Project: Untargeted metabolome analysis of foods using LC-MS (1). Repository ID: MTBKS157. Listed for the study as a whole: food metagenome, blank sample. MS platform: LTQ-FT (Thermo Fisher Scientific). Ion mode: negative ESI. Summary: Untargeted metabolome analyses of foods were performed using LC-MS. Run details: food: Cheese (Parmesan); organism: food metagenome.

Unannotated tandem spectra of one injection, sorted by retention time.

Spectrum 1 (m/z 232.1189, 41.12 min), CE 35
- 131.0235 (7)
- 188.0868 (100)

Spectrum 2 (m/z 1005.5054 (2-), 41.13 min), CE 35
- 983.7993 (4)
- 984.5120 (100)

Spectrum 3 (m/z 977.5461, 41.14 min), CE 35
- 347.3538 (2)
- 421.3544 (3)
- 444.3623 (2)
- 511.4257 (2)
- 532.3557 (7)
- 554.4105 (8)
- 572.4024 (35)
- 629.5043 (2)
- 646.4848 (100)
- 759.6310 (6)
- 830.6332 (4)
- 932.4682 (2)
- 960.5504 (6)

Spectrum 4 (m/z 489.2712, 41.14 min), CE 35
- 227.1226 (100)
- 228.2140 (3)
- 261.1496 (10)
- 278.2733 (2)
- 279.2119 (3)
- 326.3950 (4)
- 358.1619 (4)
- 374.2711 (2)
- 383.4274 (4)
- 427.2237 (4)
- 445.2661 (3)
- 471.4092 (6)

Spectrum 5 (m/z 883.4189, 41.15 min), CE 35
- 256.1464 (7)
- 332.2334 (6)
- 349.2445 (77)
- 350.3131 (19)
- 467.3423 (5)
- 512.3876 (3)
- 513.3394 (29)
- 514.3916 (7)
- 607.4399 (4)
- 608.2930 (10)
- 609.3298 (2)
- 626.4560 (13)
- 627.4775 (5)
- 736.4360 (4)
- 737.3609 (11)
- 738.3801 (5)
- 754.4008 (4)
- 821.5500 (6)
- 822.5127 (3)
- 865.4465 (100)
- 866.5515 (53)

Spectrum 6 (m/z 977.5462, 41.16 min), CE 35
- 347.2961 (3)
- 354.1907 (2)
- 421.4357 (3)
- 511.4467 (2)
- 532.4615 (6)
- 554.4098 (8)
- 572.3813 (37)
- 629.5746 (2)
- 646.4673 (100)
- 759.5539 (7)
- 830.7303 (3)
- 959.6092 (2)
- 960.6522 (7)

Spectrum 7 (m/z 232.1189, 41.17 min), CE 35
- 130.9670 (7)
- 188.0394 (100)

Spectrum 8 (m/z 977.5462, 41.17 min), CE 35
- 347.2490 (3)
- 421.3583 (3)
- 444.4137 (3)
- 511.4885 (3)
- 532.4334 (7)
- 533.4037 (3)
- 554.4096 (8)
- 555.4521 (3)
- 572.4065 (34)
- 573.4852 (12)
- 646.4582 (100)
- 647.4630 (32)
- 759.5231 (6)
- 760.6033 (3)
- 959.9460 (6)
- 960.5984 (9)
- 961.6291 (4)

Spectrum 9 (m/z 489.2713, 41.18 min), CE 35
- 183.0284 (3)
- 227.1056 (100)
- 261.1575 (9)
- 278.3107 (3)
- 326.3497 (2)
- 358.1657 (3)
- 427.4426 (6)
- 445.3819 (7)
- 471.4342 (7)

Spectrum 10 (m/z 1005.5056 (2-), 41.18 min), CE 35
- 984.4484 (100)

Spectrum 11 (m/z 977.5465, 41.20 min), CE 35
- 421.4102 (4)
- 511.4436 (2)
- 532.3253 (6)
- 554.4769 (8)
- 572.3734 (34)
- 629.5677 (3)
- 646.4556 (100)
- 759.5615 (5)
- 830.7038 (3)
- 932.3631 (2)
- 960.6575 (8)

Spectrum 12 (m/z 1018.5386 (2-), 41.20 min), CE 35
- 510.5242 (6)
- 607.3514 (18)
- 625.3508 (5)
- 704.4937 (16)
- 722.4266 (100)
- 723.4124 (19)
- 851.2195 (5)
- 873.1519 (52)
- 886.0386 (4)
- 899.5858 (25)
- 900.6949 (7)
- 974.4429 (5)
- 996.4761 (56)
- 997.5222 (26)
- 1000.6484 (14)
- 1119.5525 (5)
- 1278.6675 (17)
- 1279.5787 (8)
- 1296.5692 (59)
- 1297.5748 (33)
- 1455.6166 (5)
- 1746.7488 (9)
